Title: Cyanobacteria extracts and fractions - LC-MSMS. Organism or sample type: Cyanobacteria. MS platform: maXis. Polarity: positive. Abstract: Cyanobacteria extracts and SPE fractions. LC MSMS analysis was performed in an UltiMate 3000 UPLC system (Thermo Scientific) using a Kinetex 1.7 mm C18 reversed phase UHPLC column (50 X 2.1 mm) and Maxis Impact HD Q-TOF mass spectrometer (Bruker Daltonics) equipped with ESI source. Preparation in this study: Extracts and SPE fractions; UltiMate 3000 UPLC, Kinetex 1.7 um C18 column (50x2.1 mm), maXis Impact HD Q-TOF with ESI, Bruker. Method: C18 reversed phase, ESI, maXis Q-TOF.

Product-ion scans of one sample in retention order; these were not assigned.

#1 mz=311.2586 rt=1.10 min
very strong: [252.1813]
medium: [79.0238,81.0402,86.0307,93.0410,95.0576,98.0318,107.0588,124.0512,136.9509,149.1110,154.9631,164.0847,234.1693,253.1840]
weak: [67.0224,69.0377,121.0770]

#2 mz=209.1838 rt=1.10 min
very strong: [139.0991,209.1841]
medium: [69.0123,84.9306,140.1012,153.8706,163.0190,168.9003,176.9616]
weak: [142.9769,158.9859,168.9965,184.9496]

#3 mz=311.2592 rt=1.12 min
very strong: [252.1815]
strong: [136.9512,309.2432]
medium: [81.0386,86.0310,93.0421,95.0568,98.0333,107.0582,124.0501,149.1098,154.9650,164.0851,166.1019,170.9371,172.9738,234.1704,253.1855]

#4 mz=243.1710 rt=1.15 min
very strong: [105.0429]
strong: [173.0878,243.1697]
medium: [79.0252,84.9300,103.0278,106.0470]
weak: [130.9773,148.9906,162.9514,174.0942]

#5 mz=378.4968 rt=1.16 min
very strong: [166.0766,339.1822,376.2151]
medium: [148.9904,167.0775,340.1818,344.1848,357.2020]
weak: [161.0772,162.9536,242.9377,252.1665,280.9204,303.1077,320.1456,329.0006,331.2021,355.1924]

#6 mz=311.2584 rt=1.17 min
very strong: [252.1809,309.2428]
strong: [136.9519]
medium: [86.0319,93.0405,107.0593,114.0653,121.0788,124.0493,138.9469,149.1092,154.9631,156.8678,164.0858,172.9758,174.8792,234.1689,253.1816]

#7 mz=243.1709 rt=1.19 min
very strong: [105.0423]
strong: [84.9301,173.0883,243.1702]
medium: [103.0298,130.9771,139.0975,148.9908,162.9522,180.9653,189.0002]
weak: [79.0251,106.0476,157.0413,160.0648]

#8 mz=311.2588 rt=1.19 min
very strong: [252.1815]
medium: [79.0246,81.0405,86.0305,93.0415,95.0587,98.0323,107.0585,124.0509,136.9502,149.1101,154.9637,164.0871,234.1702,253.1855,309.2435]
weak: [91.0274,121.0748]

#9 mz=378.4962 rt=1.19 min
very strong: [166.0780]
medium: [115.9326,130.9763,167.0777,339.1835,376.2147]
weak: [119.0569,215.1282,227.9753,286.9095,311.1814,344.1874,357.1915,376.2864]

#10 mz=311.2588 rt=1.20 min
very strong: [252.1814]
medium: [79.0237,86.0303,93.0421,95.0570,98.0319,107.0587,124.0504,136.9506,149.1106,154.9634,164.0877,165.0898,234.1714,235.1750,253.1834,309.2401]
weak: [81.0396]

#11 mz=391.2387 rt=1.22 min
very strong: [391.2375]
medium: [136.9513,154.9621,172.9763,297.9734,329.1658,339.9822,359.2106,377.9461,389.1837,389.2410]

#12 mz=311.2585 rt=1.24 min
very strong: [252.1803]
strong: [136.9507,234.1705]
medium: [79.0231,81.0409,86.0310,93.0409,98.0319,107.0601,121.0772,124.0509,149.1114,154.9642,164.0853,174.8806,235.1741,253.1841,309.2473]

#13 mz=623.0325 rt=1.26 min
very strong: [540.0042,623.0311]
strong: [477.9852,558.0152]
medium: [289.9324,331.9450,351.9520,393.9634,413.9708,415.9673,455.9842,457.9792,475.9895,541.0071]
weak: [290.9158,353.9475,395.9590,478.9842]

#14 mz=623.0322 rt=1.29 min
very strong: [540.0040,623.0319]
strong: [477.9857,558.0161]
medium: [289.9321,331.9441,351.9517,393.9634,413.9706,415.9657,455.9823,457.9786,475.9893,541.0068]
weak: [269.9235,478.9839]

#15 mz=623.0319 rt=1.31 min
very strong: [540.0035,623.0316]
strong: [477.9850,558.0154]
medium: [289.9324,331.9439,351.9509,393.9633,413.9697,415.9667,455.9830,457.9774,475.9895,541.0077]
weak: [287.9363,353.9466,478.9847,559.0197]

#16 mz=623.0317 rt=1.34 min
very strong: [540.0040,623.0316]
strong: [477.9858,558.0147]
medium: [289.9310,331.9439,351.9516,393.9637,413.9713,415.9657,455.9830,457.9783,475.9904,541.0075]
weak: [269.9239,353.9475,478.9837]

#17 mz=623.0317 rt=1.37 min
very strong: [540.0037,623.0319]
strong: [477.9856]
medium: [289.9304,331.9438,351.9521,393.9640,413.9711,415.9668,455.9824,457.9762,475.9904,541.0073,558.0146]
weak: [269.9239,291.9274]

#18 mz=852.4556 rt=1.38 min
very strong: [420.1856]
strong: [243.0983,421.1869,834.4500]
medium: [150.0704,185.0781,215.1023,244.1029,295.1551,298.1654,356.1837,533.2725,622.0308,699.3516,761.3924,817.4451,835.4513,836.4492]

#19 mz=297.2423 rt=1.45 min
very strong: [297.2418]
medium: [79.0244,81.0390,95.0572,210.1685]
weak: [91.0242,93.0423,105.0432,107.0587,122.0722,140.0820,143.0631,145.0789,162.9555,164.1216,173.1119,183.1004,192.1557]

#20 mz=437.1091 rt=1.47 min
very strong: [301.1907,337.1700]
strong: [242.1391,278.1194,338.1711,339.1655]
medium: [236.0654,275.1178,277.1358,279.1243,284.1641,302.1926,319.2012,320.1408,321.1475,355.1822,419.0973,437.1080]

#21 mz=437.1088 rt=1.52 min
very strong: [301.1912,337.1700]
strong: [278.1184,339.1670]
medium: [241.1535,242.1389,277.1331,279.1205,280.1145,284.1642,302.1930,320.1403,322.1394,338.1734,355.1807,360.0465,417.0971,419.1010]

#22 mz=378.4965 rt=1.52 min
very strong: [339.1836]
medium: [130.9798,145.0804,244.9497,260.9236,281.1800,292.8866,297.1221,299.1870,300.3669,331.2063,335.0205,340.1861,357.2010,358.1989,359.2150]

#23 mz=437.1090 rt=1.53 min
very strong: [301.1909,337.1685]
strong: [278.1179,339.1653]
medium: [200.0892,236.0673,242.1401,243.1411,277.1338,279.1276,280.1154,284.1624,302.1927,319.2006,320.1412,338.1721,355.1803,419.0971]

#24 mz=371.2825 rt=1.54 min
very strong: [312.2069]
medium: [93.0422,95.0581,107.0578,114.0295,136.9495,146.0587,149.1101,154.9662,204.9539,224.1072,247.9221,294.1994,307.9851,313.2085,355.9456]
weak: [100.9427,121.0770]

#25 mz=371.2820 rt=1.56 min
very strong: [312.2067]
medium: [105.0440,107.0602,114.0297,138.9631,146.0579,147.0635,149.1113,158.0610,172.9773,207.1722,224.1119,247.9144,250.9245,290.9190,294.1941,313.2081,332.9272]

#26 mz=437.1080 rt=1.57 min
very strong: [301.1902,337.1693]
strong: [242.1379,278.1185,284.1654,320.1422]
medium: [144.0836,200.0896,236.0699,241.1541,302.1966,303.2041,319.2018,338.1673,339.1695,419.0998,435.1132,437.1093]

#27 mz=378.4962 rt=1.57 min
very strong: [339.1829]
medium: [130.9808,161.0743,180.9078,180.9670,224.9228,292.8872,310.9178,331.2072,334.8941,340.1858,357.1983,376.2124]
weak: [112.9665,135.0552,236.1531,246.9128,341.2069]

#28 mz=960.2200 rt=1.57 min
very strong: [644.0115]
strong: [339.1853,341.1999]
medium: [340.1904,357.1953,645.0115]
weak: [90.9498,100.9773,158.9428,337.1718,342.2094,360.2047,580.4534,956.5450]

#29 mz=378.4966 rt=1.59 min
very strong: [339.1827]
strong: [357.1908,376.2159]
medium: [119.0602,130.9754,162.9516,166.0782,174.1209,177.0706,187.1274,222.8435,340.1942,358.1945,359.2100,376.6588]

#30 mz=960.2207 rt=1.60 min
very strong: [644.0120]
strong: [339.1835,341.1989]
medium: [340.1881,342.2020,343.2232,357.1956,645.0141]
weak: [100.9775,133.9599,226.9351,356.0603,646.0186]
